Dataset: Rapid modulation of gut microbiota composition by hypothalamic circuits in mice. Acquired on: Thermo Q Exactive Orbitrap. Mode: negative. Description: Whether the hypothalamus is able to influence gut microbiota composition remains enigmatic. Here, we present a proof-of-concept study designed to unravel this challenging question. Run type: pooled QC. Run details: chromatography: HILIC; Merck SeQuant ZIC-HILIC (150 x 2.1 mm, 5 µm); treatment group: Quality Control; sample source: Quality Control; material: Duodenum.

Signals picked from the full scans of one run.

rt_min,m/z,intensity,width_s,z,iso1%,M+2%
3.30,130.0522,2.1e5,16,-,-,-
3.30,63.9926,1.8e5,29,-,-,-
3.30,72.9933,1.8e5,16,-,-,-
3.30,133.0519,1.7e5,16,-,-,-
3.30,528.2629,1.7e5,13,-,-,-
3.30,160.0625,1.6e5,13,-,-,-
3.30,320.1174,1.5e5,10,-,-,-
3.30,136.8928,1.4e5,16,-,-,-
3.30,221.0306,1.3e5,19,-,-,-
3.30,216.9814,1.2e5,10,-,-,-
3.30,114.0209,1.2e5,20,-,-,-
3.30,338.1127,1.2e5,13,-,-,-
3.30,100.0049,1.2e5,39,-,-,-
3.30,116.9085,1.1e5,29,-,-,-
3.30,339.0545,9.9e4,13,-,-,-
3.30,174.0417,9.5e4,13,-,-,-
3.30,111.0101,8.6e4,16,-,-,-
3.30,84.9436,8.4e4,16,-,-,-
3.30,429.2131,8.2e4,16,-,-,-
3.30,125.0006,7.3e4,36,-,-,-
3.30,152.9971,6.6e4,23,-,-,-
3.30,177.0416,6.4e4,20,-,-,-
3.30,203.0568,5.9e4,13,-,-,-
3.30,136.9925,5.8e4,16,-,-,-
3.30,334.1329,5.7e4,13,-,-,-
3.30,61.9752,5.5e4,13,-,-,-
3.30,190.0190,5.2e4,23,-,-,-
3.30,293.1777,4.8e4,23,-,-,-
3.30,169.0153,3.8e4,19,-,-,-
3.30,115.0162,3.3e4,101,-,-,-
3.30,172.0624,2.8e4,26,-,-,-
3.36,169.0516,6.2e5,42,1,9,-
3.36,241.0124,5.1e5,19,-,-,-
3.36,220.9629,4.6e5,10,-,-,-
3.36,235.0494,4.3e5,13,-,-,-
3.36,134.8960,4.0e5,20,-,-,-
3.36,231.9320,4.0e5,20,-,-,-
3.36,296.9815,4.0e5,16,-,-,-
3.36,80.9656,3.4e5,10,-,-,-
3.36,164.9873,3.3e5,16,-,-,-
3.36,130.9312,2.9e5,16,-,-,-
3.36,84.0096,2.9e5,16,-,-,-
3.36,310.9318,2.8e5,13,-,-,-
3.36,144.9246,2.6e5,196,-,-,-
3.36,238.0215,2.5e5,16,-,-,-
3.36,218.0133,2.5e5,13,-,-,-
3.36,159.0309,2.4e5,13,-,-,-
3.36,690.3191,2.4e5,13,-,-,-
3.36,96.0100,2.3e5,114,-,-,-
3.36,325.1842,2.0e5,13,-,-,-
3.36,145.0518,1.9e5,16,-,-,-
3.36,531.2993,1.9e5,16,-,-,-
3.36,508.3281,1.9e5,13,-,-,-
3.36,160.9925,1.7e5,10,-,-,-
3.36,510.2881,1.7e5,16,-,-,-
3.36,167.0394,1.6e5,10,-,-,-
3.36,107.9951,1.6e5,16,-,-,-
3.36,265.1477,1.6e5,16,-,-,-
3.36,445.2077,1.5e5,16,-,-,-
3.36,90.9812,1.4e5,33,-,-,-
3.36,311.1688,1.4e5,16,-,-,-
3.36,339.2002,1.3e5,19,-,-,-
3.36,118.9054,1.3e5,23,-,-,-
3.36,259.0222,1.3e5,16,-,-,-
3.36,139.0049,1.3e5,20,-,-,-
3.36,312.9290,1.2e5,13,-,-,-
3.36,723.4989,1.2e5,23,-,-,-
3.36,208.9862,1.2e5,16,-,-,-
3.36,379.2125,1.1e5,16,-,-,-
3.36,444.2074,1.0e5,10,-,-,-
3.36,154.9998,1.0e5,20,-,-,-
3.36,695.4684,9.9e4,23,1,41,-
3.36,529.2832,9.5e4,10,-,-,-
3.36,553.3373,9.4e4,16,-,-,-
3.36,144.9930,8.9e4,65,-,-,-
3.36,167.0359,8.5e4,10,-,-,-
3.36,62.9853,8.3e4,13,-,-,-
3.36,122.9771,8.1e4,26,-,-,-
3.36,145.0154,7.8e4,13,-,-,-
3.36,175.0259,7.6e4,39,-,-,-
3.36,349.0029,7.4e4,13,-,-,-
3.36,191.0204,7.3e4,19,-,-,-
3.36,174.0179,7.3e4,13,-,-,-
3.36,138.9719,7.1e4,26,-,-,-
3.36,158.0106,6.7e4,20,-,-,-
3.36,251.0595,6.5e4,16,-,-,-
3.36,274.0234,6.5e4,16,-,-,-
3.36,135.0284,6.5e4,19,-,-,-
3.36,697.4834,5.3e4,29,-,-,-
3.36,173.0470,5.3e4,16,-,-,-
3.36,393.1955,4.2e4,13,-,-,-
3.36,399.1667,4.0e4,20,-,-,-
3.36,171.0674,3.9e4,20,-,-,-
3.36,167.0472,3.7e4,29,-,-,-
3.36,123.0213,2.7e4,81,-,-,-
3.41,132.8691,4.4e5,16,-,-,-
3.41,262.0678,2.9e5,13,-,-,-
3.41,318.1131,2.1e5,10,-,-,-
3.41,166.0156,1.3e5,42,-,-,-
3.41,156.0063,8.6e4,39,-,-,-
3.41,61.9862,7.6e4,33,-,-,-
3.41,137.0005,7.4e4,20,-,-,-
3.41,187.0429,6.8e4,46,-,-,-
3.41,164.9951,4.5e4,26,-,-,-
3.41,154.0270,4.4e4,49,-,-,-
3.41,94.0166,3.5e4,19,-,-,-
3.41,141.0319,2.8e4,69,-,-,-
3.46,467.1921,4.3e5,16,1,28,-
3.46,144.0678,3.8e5,16,-,-,-
3.46,687.3561,2.4e5,16,1,41,-
3.46,170.0471,2.0e5,23,-,-,-
3.46,189.0542,8.4e4,13,-,-,-
3.46,182.0236,7.6e4,13,-,-,-
3.46,112.9911,6.9e4,26,-,-,-
3.46,492.2267,3.9e4,23,-,-,-
3.46,453.2860,3.4e4,69,-,-,-
3.52,131.0362,2.3e5,39,-,-,-
3.52,239.0775,1.6e5,16,-,-,-
3.52,236.0053,1.3e5,23,-,-,-
3.52,136.0527,6.1e4,147,-,-,-
3.52,276.9887,4.7e4,20,-,-,-
3.52,115.0414,3.3e4,26,-,-,-
3.52,74.0250,3.2e4,20,-,-,-
3.57,268.0307,1.7e5,26,-,-,-
3.57,124.9853,1.1e5,23,-,-,-
3.57,189.8587,9.8e4,16,-,-,-
3.57,263.0383,5.7e4,23,-,-,-
3.57,163.9094,5.7e4,39,-,-,-
3.57,203.9979,2.4e4,13,-,-,-
3.57,289.0677,2.1e4,36,-,-,-
3.63,414.0649,1.4e5,13,-,-,-
3.63,187.8617,1.2e5,16,-,-,-
3.63,247.0629,9.3e4,26,-,-,-
3.63,232.0463,6.2e4,29,-,-,-
3.63,161.0275,5.8e4,23,-,-,-
3.63,286.0413,5.2e4,29,-,-,-
3.63,165.9071,3.5e4,20,-,-,-
3.68,134.8662,5.9e5,59,-,-,-
3.68,699.4991,1.3e5,36,1,42,-
3.68,88.0411,1.1e5,20,-,-,-
3.68,378.1594,1.0e5,20,-,-,-
3.68,148.0251,1.0e5,16,-,-,-
3.68,850.3693,7.6e4,16,-,-,-
3.68,333.0287,6.7e4,16,-,-,-
3.68,115.0221,4.6e4,36,-,-,-
3.68,131.0726,4.5e4,78,-,-,-
3.68,157.8731,3.1e4,13,-,-,-
3.74,131.0474,4.7e5,13,-,-,-
3.74,136.8644,2.8e5,62,-,-,-
3.74,671.4660,1.5e5,36,1,44,-
3.74,330.0242,1.1e5,16,-,-,-
3.74,217.0836,9.5e4,16,-,-,-
3.74,397.0970,7.5e4,16,-,-,-
3.74,334.0316,7.2e4,13,-,-,-
3.74,192.0345,6.4e4,13,-,-,-
3.74,280.0783,6.1e4,16,-,-,-
3.74,112.9822,5.4e4,91,-,-,-
3.74,152.0321,5.0e4,13,-,-,-
3.74,393.0648,4.7e4,13,-,-,-
3.74,566.2779,3.9e4,55,-,-,-
3.74,277.5073,2.9e4,26,-,-,-
3.74,180.9245,2.2e4,20,-,-,-
3.74,184.9852,1.9e4,23,-,-,-
3.79,498.3274,2.2e5,36,1,24,-
3.79,258.9915,2.1e5,19,-,-,-
3.79,304.0972,1.8e5,19,-,-,-
3.79,124.5756,1.2e5,33,-,-,-
3.79,340.0742,7.8e4,16,-,-,-
3.79,498.2408,7.5e4,36,-,-,-
3.79,306.1018,5.2e4,16,-,-,-
3.79,186.0420,5.0e4,23,-,-,-
3.79,403.1610,4.7e4,13,-,-,-
3.79,155.0474,3.5e4,20,-,-,-
3.79,497.9947,3.0e4,23,-,-,-
3.79,124.8263,2.8e4,26,-,-,-
3.79,156.0676,2.7e4,75,-,-,-
3.79,143.0361,2.4e4,16,-,-,-
3.79,164.0728,2.3e4,72,-,-,-
3.79,104.0363,2.2e4,29,-,-,-
3.79,132.0216,2.0e4,23,-,-,-
3.85,182.9828,3.7e5,42,-,-,-
3.85,142.0521,2.0e5,19,-,-,-
3.85,194.9977,8.5e4,23,-,-,-
3.85,479.1491,4.3e4,19,-,-,-
3.85,283.0819,4.0e4,13,-,-,-
3.85,79.9562,2.6e4,36,-,-,-
3.85,142.8979,2.0e4,19,-,-,-
3.90,498.3048,5.0e5,49,-,-,-
3.90,498.3192,3.2e5,29,-,-,-
3.90,79.9551,2.9e4,26,-,-,-
3.95,80.9656,4.7e4,23,-,-,-
3.95,151.0081,4.5e4,16,-,-,-
4.01,484.2737,1.2e5,26,1,23,-
4.01,329.0306,7.9e4,16,-,-,-
4.01,349.1508,7.2e4,20,-,-,-
4.01,394.1543,5.5e4,19,-,-,-
4.06,543.2776,6.7e4,16,-,-,-
4.06,128.0704,6.5e4,20,-,-,-
4.06,334.0970,3.2e4,29,-,-,-
4.11,507.2228,8.4e4,20,-,-,-
4.11,249.0553,6.4e4,16,-,-,-
4.11,328.1516,4.7e4,13,-,-,-
4.11,163.0081,4.6e4,13,-,-,-
4.11,255.8218,3.4e4,26,-,-,-
4.11,128.0115,3.3e4,42,-,-,-
4.17,212.0028,4.7e5,16,1,11,-
4.17,176.0573,3.2e5,13,-,-,-
4.17,769.5047,4.7e4,20,-,-,-
4.17,294.1381,4.2e4,13,-,-,-
4.17,364.1282,3.3e4,29,-,-,-
4.17,194.1042,3.0e4,39,-,-,-
4.22,515.2670,4.5e5,23,-,-,-
4.22,199.0384,2.3e5,13,-,-,-
4.22,90.9805,1.3e5,26,-,-,-
4.22,72.9932,9.5e4,62,-,-,-
4.22,201.0353,7.9e4,10,-,-,-
4.22,245.1142,7.3e4,13,-,-,-
4.22,197.8085,6.6e4,23,-,-,-
4.22,389.1459,6.5e4,16,-,-,-
4.22,138.8613,5.1e4,33,-,-,-
4.22,310.1769,5.1e4,13,-,-,-
4.22,195.8116,4.9e4,20,-,-,-
4.22,179.0359,4.3e4,33,-,-,-
4.22,163.9093,4.1e4,20,-,-,-
4.22,257.8193,3.4e4,42,-,-,-
4.22,90.9855,3.3e4,33,-,-,-
4.22,120.0216,2.1e4,26,-,-,-
4.28,103.0047,3.8e5,26,-,-,-
4.28,494.2574,3.6e5,23,1,28,-
4.28,373.1728,2.5e5,16,1,17,-
4.28,173.0575,2.3e5,16,-,-,-
4.28,494.3118,1.9e5,16,1,33,-
4.28,556.3321,1.4e5,20,1,21,-
4.28,191.0569,1.3e5,16,-,-,-
4.28,409.1491,1.2e5,13,-,-,-
4.28,436.1683,9.9e4,13,-,-,-
4.28,229.0483,8.4e4,13,-,-,-
4.28,138.0320,8.1e4,91,-,-,-
4.28,209.0671,7.7e4,26,-,-,-
4.28,182.9236,7.6e4,156,-,-,-
4.28,254.0519,6.7e4,10,-,-,-
4.28,647.3438,4.7e4,33,-,-,-
4.28,232.9318,4.5e4,52,-,-,-
4.28,162.8952,3.6e4,59,-,-,-
4.28,157.8730,3.6e4,16,-,-,-
4.28,771.5199,3.5e4,20,-,-,-
4.28,194.9893,3.0e4,78,-,-,-
4.28,187.9423,2.9e4,23,-,-,-
4.28,129.9375,2.1e4,16,-,-,-
4.33,228.9858,5.5e5,13,-,-,-
4.33,280.0782,5.0e5,16,-,-,-
4.33,229.0034,4.6e5,16,-,-,-
4.33,253.0597,3.3e5,16,-,-,-
4.33,183.0003,2.5e5,20,-,-,-
4.33,208.0288,2.2e5,16,-,-,-
4.33,112.9904,2.2e5,16,-,-,-
4.33,182.9755,2.0e5,20,-,-,-
4.33,229.0097,1.5e5,140,-,-,-
4.33,112.9828,1.5e5,36,-,-,-
4.33,773.5366,1.5e5,23,1,56,-
4.33,261.1088,1.3e5,13,-,-,-
4.33,528.2625,1.2e5,29,-,-,-
4.33,186.0780,1.2e5,20,-,-,-
4.33,84.0096,1.1e5,65,-,-,-
4.33,255.0566,8.7e4,13,-,-,-
4.33,775.5509,7.8e4,26,1,57,-
4.33,149.9892,7.5e4,16,-,-,-
4.33,510.2525,7.5e4,42,-,-,-
4.33,322.0892,5.9e4,13,-,-,-
4.33,136.0164,5.6e4,141,-,-,-
4.33,206.0464,5.5e4,13,-,-,-
4.33,318.9629,4.7e4,16,-,-,-
4.33,165.9069,4.0e4,20,-,-,-
4.33,416.1926,4.0e4,23,-,-,-
4.33,169.0153,3.5e4,42,-,-,-
4.33,130.0238,2.6e4,16,-,-,-
4.39,182.9980,3.0e5,121,-,-,-
4.39,329.1023,2.7e5,16,1,19,-
4.39,251.0595,1.7e5,19,-,-,-
4.39,266.0888,1.7e5,13,-,-,-
4.39,356.1210,9.2e4,13,-,-,-
4.39,521.2384,9.0e4,20,-,-,-
4.39,127.0162,8.5e4,91,-,-,-
4.39,511.2546,7.3e4,33,-,-,-
4.39,377.1452,6.8e4,20,-,-,-
4.39,167.0359,6.4e4,13,-,-,-
4.39,115.0162,5.4e4,65,-,-,-
4.39,163.0161,4.3e4,167,-,-,-
4.39,91.0179,3.9e4,81,-,-,-
4.39,107.9950,3.5e4,23,-,-,-
4.39,152.9875,3.0e4,42,-,-,-
4.44,218.0674,4.9e5,13,-,-,-
4.44,554.3163,4.7e5,19,1,34,-
4.44,745.5035,2.1e5,26,1,52,-
4.44,200.0321,1.1e5,13,-,-,-
4.44,137.0004,5.4e4,68,-,-,-
4.44,91.0149,4.9e4,65,-,-,-
4.44,403.1977,3.5e4,59,-,-,-
4.44,246.9877,3.1e4,29,-,-,-
4.44,112.0166,2.5e4,16,-,-,-
4.44,128.9303,2.5e4,72,-,-,-
4.50,747.5191,5.9e5,23,1,49,18
4.50,220.9629,1.3e5,36,-,-,-
4.50,351.1160,1.1e5,26,-,-,-
4.50,255.0097,9.5e4,52,-,-,-
4.50,439.1608,9.3e4,26,-,-,-
4.50,359.1574,9.0e4,16,-,-,-
4.50,310.9318,8.3e4,56,-,-,-
4.50,376.1185,8.0e4,13,-,-,-
4.50,324.0964,6.3e4,39,-,-,-
4.50,395.1342,5.9e4,16,-,-,-
4.50,247.0396,4.8e4,52,-,-,-
4.50,143.0362,3.6e4,36,-,-,-
4.50,326.0936,3.3e4,33,-,-,-
4.50,150.0320,2.8e4,23,-,-,-
4.50,144.0314,2.4e4,42,-,-,-
4.55,198.0275,3.6e5,16,-,-,-
4.55,288.1201,2.0e5,19,-,-,-
4.55,156.0314,1.7e5,16,-,-,-
4.55,337.0390,8.7e4,33,-,-,-
4.55,282.0665,7.9e4,16,-,-,-
4.55,330.0244,7.9e4,19,-,-,-
4.55,401.1463,7.1e4,16,-,-,-
4.55,200.9558,2.9e4,29,-,-,-
4.60,135.0369,3.2e5,13,-,-,-
4.60,203.0196,1.4e5,16,-,-,-
4.60,241.0470,9.6e4,19,-,-,-
4.60,135.0745,9.2e4,16,-,-,-
4.60,237.0370,6.0e4,16,-,-,-
4.60,183.0565,5.9e4,186,-,-,-
4.60,499.2732,5.4e4,19,-,-,-
4.60,268.0047,4.8e4,36,-,-,-
4.60,173.0476,3.6e4,124,-,-,-
4.60,304.0421,3.4e4,13,-,-,-
4.60,399.1663,3.2e4,29,-,-,-
4.60,166.0268,3.0e4,39,-,-,-
4.60,531.2985,3.0e4,36,-,-,-
4.60,149.0349,2.6e4,32,-,-,-
4.60,124.0417,2.3e4,55,-,-,-
4.66,66.0097,4.4e5,166,-,-,-
4.66,533.1653,1.6e5,23,1,31,-
4.66,263.0383,1.1e5,19,-,-,-
4.66,350.1282,8.2e4,29,-,-,-
4.66,290.0814,7.5e4,19,-,-,-
4.66,186.0420,7.4e4,33,-,-,-
4.66,276.9886,7.1e4,19,-,-,-
4.66,226.0360,6.9e4,13,-,-,-
4.66,192.9907,6.8e4,16,-,-,-
4.66,243.9924,6.1e4,23,-,-,-
4.66,339.2002,5.3e4,32,-,-,-
4.66,308.0814,4.9e4,16,-,-,-
4.66,127.0525,3.4e4,85,-,-,-
4.66,122.0261,3.1e4,111,-,-,-
4.66,672.4688,3.1e4,26,-,-,-
4.66,596.1628,2.9e4,13,-,-,-
4.66,183.0307,2.2e4,16,-,-,-
4.71,131.0362,3.3e5,29,-,-,-
4.71,570.3108,2.4e5,23,1,31,-
4.71,91.0279,1.5e5,68,-,-,-
4.71,239.0774,1.5e5,19,-,-,-
4.71,113.0257,1.2e5,33,-,-,-
4.71,132.0316,1.0e5,19,-,-,-
4.71,530.2788,8.3e4,33,-,-,-
4.71,101.0255,6.3e4,52,-,-,-
4.71,185.0142,5.4e4,16,-,-,-
4.71,165.0203,5.2e4,46,-,-,-
4.71,312.9289,5.1e4,46,-,-,-
4.71,154.0270,3.7e4,49,-,-,-
4.71,267.0830,3.4e4,13,-,-,-
4.71,137.0255,3.1e4,46,-,-,-
4.77,347.1352,1.5e5,20,-,-,-
4.77,90.9805,1.3e5,20,-,-,-
4.77,163.0623,1.0e5,23,-,-,-
4.77,195.8115,7.2e4,23,-,-,-
4.77,155.8753,7.1e4,20,-,-,-
4.77,170.0248,5.2e4,13,-,-,-
4.77,119.9482,4.9e4,33,-,-,-
4.77,146.9672,3.6e4,23,-,-,-
4.77,134.9770,2.7e4,33,-,-,-
4.77,135.8958,2.2e4,23,-,-,-
4.82,250.0681,5.2e5,20,1,9,-
4.82,281.0545,4.0e5,13,-,-,-
4.82,223.0497,2.9e5,16,-,-,-
4.82,291.0832,2.2e5,16,-,-,-
4.82,308.0733,1.8e5,13,-,-,-
4.82,283.0513,1.1e5,13,-,-,-
4.82,225.0464,9.7e4,13,-,-,-
4.82,245.0779,9.4e4,16,-,-,-
4.82,197.8086,9.1e4,23,-,-,-
4.82,265.0823,8.6e4,13,-,-,-
4.82,189.0048,7.7e4,33,-,-,-
4.82,140.0114,6.2e4,95,-,-,-
4.82,88.0045,5.9e4,62,-,-,-
4.82,122.9771,5.9e4,52,-,-,-
4.82,145.0631,5.7e4,49,-,-,-
4.82,91.0292,5.1e4,49,-,-,-
4.82,205.0723,4.3e4,16,-,-,-
4.82,169.0630,3.5e4,23,-,-,-
4.82,136.9926,2.8e4,29,-,-,-
4.82,91.0214,2.7e4,16,-,-,-
